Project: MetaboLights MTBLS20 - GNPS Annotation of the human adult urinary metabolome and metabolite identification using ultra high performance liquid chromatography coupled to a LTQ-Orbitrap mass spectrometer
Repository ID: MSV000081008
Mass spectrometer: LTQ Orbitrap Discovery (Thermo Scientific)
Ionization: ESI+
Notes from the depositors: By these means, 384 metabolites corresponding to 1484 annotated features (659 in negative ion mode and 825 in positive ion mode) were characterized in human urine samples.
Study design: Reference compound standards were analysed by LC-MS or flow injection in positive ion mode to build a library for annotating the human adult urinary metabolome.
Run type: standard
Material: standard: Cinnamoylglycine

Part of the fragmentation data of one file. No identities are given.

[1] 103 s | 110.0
[69.0, 17] [78.0, 8] [80.5, 4] [80.5, 3] [83.0, 36] [89.5, 100] [98.5, 13]

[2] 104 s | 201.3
[63.6, 10] [64.2, 9] [72.8, 8] [80.5, 25] [80.5, 56] [86.1, 12] [86.1, 10] [112.6, 8] [136.8, 11] [160.0, 10]
[165.5, 20] [169.9, 17] [184.9, 9] [188.9, 9] [189.0, 11] [189.1, 20] [189.1, 100] [189.3, 10] [193.7, 11] [201.3, 19]
[201.3, 21] [201.3, 39]

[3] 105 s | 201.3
[64.2, 10] [80.5, 13] [80.5, 48] [86.0, 18] [86.1, 20] [86.1, 11] [118.3, 10] [136.8, 11] [160.0, 11] [163.8, 12]
[165.5, 11] [169.9, 45] [176.5, 13] [184.9, 14] [189.0, 13] [189.1, 100] [189.1, 91] [189.2, 12] [193.7, 13] [201.3, 17]
[201.3, 45] [201.4, 18]

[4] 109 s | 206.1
[80.5, 27] [86.1, 6] [86.1, 5] [86.5, 4] [115.1, 6] [118.4, 4] [131.0, 100] [135.1, 3] [165.5, 4] [169.9, 16]
[173.9, 4] [176.5, 5] [189.0, 3] [189.1, 5] [189.1, 32] [189.2, 5] [193.6, 3] [193.7, 7] [197.1, 3] [201.3, 5]
[201.4, 6] [204.3, 4]

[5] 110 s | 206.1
[80.5, 15] [86.1, 6] [86.1, 9] [86.1, 8] [131.0, 100] [146.1, 5] [163.8, 5] [165.5, 4] [169.9, 6] [184.9, 4]
[189.0, 5] [189.1, 8] [189.1, 35] [189.1, 34] [189.2, 7] [193.7, 5] [193.7, 4] [201.3, 6] [201.3, 4] [201.3, 24]
[201.4, 6] [204.3, 5]

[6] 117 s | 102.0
[51.5, 4] [52.9, 5] [58.3, 4] [61.0, 100] [61.3, 7] [64.9, 6] [67.3, 6] [67.4, 6] [70.0, 13] [78.1, 7]
[80.5, 51] [81.5, 41] [82.9, 5] [84.4, 8] [86.0, 7] [86.1, 13] [86.1, 16] [86.1, 7] [90.5, 5] [92.5, 5]
[97.8, 7] [99.3, 5]

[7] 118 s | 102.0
[51.5, 9] [53.8, 10] [56.1, 9] [58.6, 9] [61.0, 100] [61.3, 6] [64.2, 11] [70.0, 15] [78.9, 6] [79.2, 5]
[80.5, 64] [80.5, 18] [81.0, 6] [81.0, 6] [81.5, 43] [82.2, 8] [86.0, 7] [86.0, 8] [86.1, 6] [86.1, 7]
[90.5, 6] [93.5, 6]

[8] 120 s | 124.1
[63.5, 5] [63.6, 8] [67.3, 9] [72.8, 7] [73.5, 9] [76.0, 5] [80.5, 22] [80.5, 24] [86.1, 12] [86.1, 16]
[86.5, 6] [89.5, 5] [97.1, 8] [97.8, 8] [99.3, 6] [102.4, 7] [115.1, 12] [115.2, 5] [118.3, 9] [124.0, 6]
[124.1, 100]
